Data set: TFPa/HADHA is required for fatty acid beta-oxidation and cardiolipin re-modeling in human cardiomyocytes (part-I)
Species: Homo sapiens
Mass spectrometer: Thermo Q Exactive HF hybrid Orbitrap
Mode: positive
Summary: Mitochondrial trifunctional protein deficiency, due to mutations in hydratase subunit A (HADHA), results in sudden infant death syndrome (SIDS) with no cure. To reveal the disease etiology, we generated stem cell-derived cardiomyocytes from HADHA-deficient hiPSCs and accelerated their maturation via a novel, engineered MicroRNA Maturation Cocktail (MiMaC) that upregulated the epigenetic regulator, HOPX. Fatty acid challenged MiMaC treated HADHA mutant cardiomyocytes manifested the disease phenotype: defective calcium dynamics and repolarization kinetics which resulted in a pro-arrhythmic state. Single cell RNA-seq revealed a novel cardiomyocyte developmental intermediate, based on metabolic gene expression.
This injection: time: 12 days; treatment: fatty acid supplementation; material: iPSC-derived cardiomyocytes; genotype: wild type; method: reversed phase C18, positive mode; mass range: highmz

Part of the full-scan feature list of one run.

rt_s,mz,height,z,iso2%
647,1350.207,3.4e4,1,53
647,1499.413,1.8e5,1,100
647,1818.574,1.5e5,1,77
647,1502.410,1.3e5,1,-
647,1498.412,1.2e5,-,-
647,1298.053,6.3e4,1,42
647,1748.536,2.5e4,1,88
652,1845.597,3.9e4,1,34
653,1786.597,1.0e5,1,29
653,1759.579,4.7e4,1,75
654,1785.594,8.7e4,-,-
654,1726.594,1.5e5,1,71
654,1265.070,8.3e4,1,40
654,1718.573,3.0e4,1,28
654,1811.611,4.7e4,1,75
654,1691.552,2.7e4,1,70
655,1717.568,2.5e4,-,-
660,1300.194,9.5e4,1,47
661,1572.435,7.4e4,1,-
665,1794.570,2.8e4,1,-
667,1739.606,1.5e5,1,-
667,1692.529,1.5e5,1,71
667,1274.052,1.4e5,-,-
667,1767.627,1.1e5,-,-
667,1713.590,1.1e5,1,69
667,1774.588,1.0e5,-,-
667,1248.037,7.8e4,1,43
667,1778.584,4.5e4,1,66
667,1302.076,4.4e4,1,-
667,1752.565,4.1e4,-,-
667,1761.538,3.1e4,1,-
667,1687.576,3.0e4,1,71
667,1804.608,2.8e4,1,-
667,1749.578,2.7e4,-,-
667,1765.621,1.4e5,1,-
667,1275.055,1.2e5,1,-
667,1741.612,1.2e5,1,14
667,1748.573,1.1e5,-,-
667,1300.068,9.5e4,1,-
667,1791.636,8.0e4,1,76
667,1848.622,4.8e4,1,80
667,1768.638,4.7e4,1,-
667,1753.570,4.5e4,1,-
667,1716.607,3.3e4,1,-
667,1775.594,3.0e4,-,-
667,1817.653,2.9e4,1,87
667,1786.550,2.6e4,1,77
667,1822.606,1.9e5,1,84
668,1674.519,2.6e4,1,73
668,1326.083,2.6e4,1,-
668,1701.539,5.2e4,-,-
668,1702.543,3.3e4,-,-
669,1700.535,4.4e4,-,-
669,1726.551,4.6e4,1,73
670,1588.424,3.3e4,1,67
671,1614.440,3.3e4,1,64
672,1406.271,1.8e5,1,61
672,1328.223,2.8e4,-,-
672,1354.241,2.5e4,1,60
672,1329.227,2.9e4,1,23
673,1401.316,5.4e4,1,59
673,1409.282,4.1e4,-,-
673,1375.300,1.3e5,1,55
673,1411.307,5.1e4,1,-
674,1410.303,4.9e4,-,-
674,1448.259,3.6e4,1,75
674,1437.302,3.4e4,-,-
674,1431.349,4.8e4,-,-
674,1384.270,2.7e4,-,-
674,1436.298,1.5e5,-,-
674,1650.449,1.3e5,1,43
675,1546.412,1.3e5,1,66
675,1646.451,9.6e4,1,-
675,1520.396,8.4e4,1,63
675,1572.431,7.1e4,1,71
676,1660.540,3.7e4,1,69
676,1686.556,3.4e4,1,65
676,1232.043,2.6e4,1,45
688,1302.085,3.1e4,1,43
688,1720.473,4.4e4,1,-
688,1276.070,3.1e4,1,46
688,1800.625,2.8e4,1,84
688,1774.609,2.8e4,1,84
688,1826.640,2.5e4,1,82
690,1644.486,3.6e4,1,75
690,1592.456,1.3e5,1,71
690,1618.472,8.8e4,1,70
693,1612.194,3.7e4,1,60
693,1225.927,2.8e4,-,-
694,1500.298,3.3e4,-,-
694,1521.291,8.5e4,1,52
694,1455.288,6.7e4,-,-
694,1505.304,1.2e5,1,-
694,1438.106,1.1e5,-,-
694,1421.354,5.5e4,-,-
694,1459.389,4.2e4,-,-
695,1499.290,9.9e4,-,-
695,1430.365,9.3e4,-,-
695,1556.251,8.4e4,-,-
695,1877.707,8.8e4,-,-
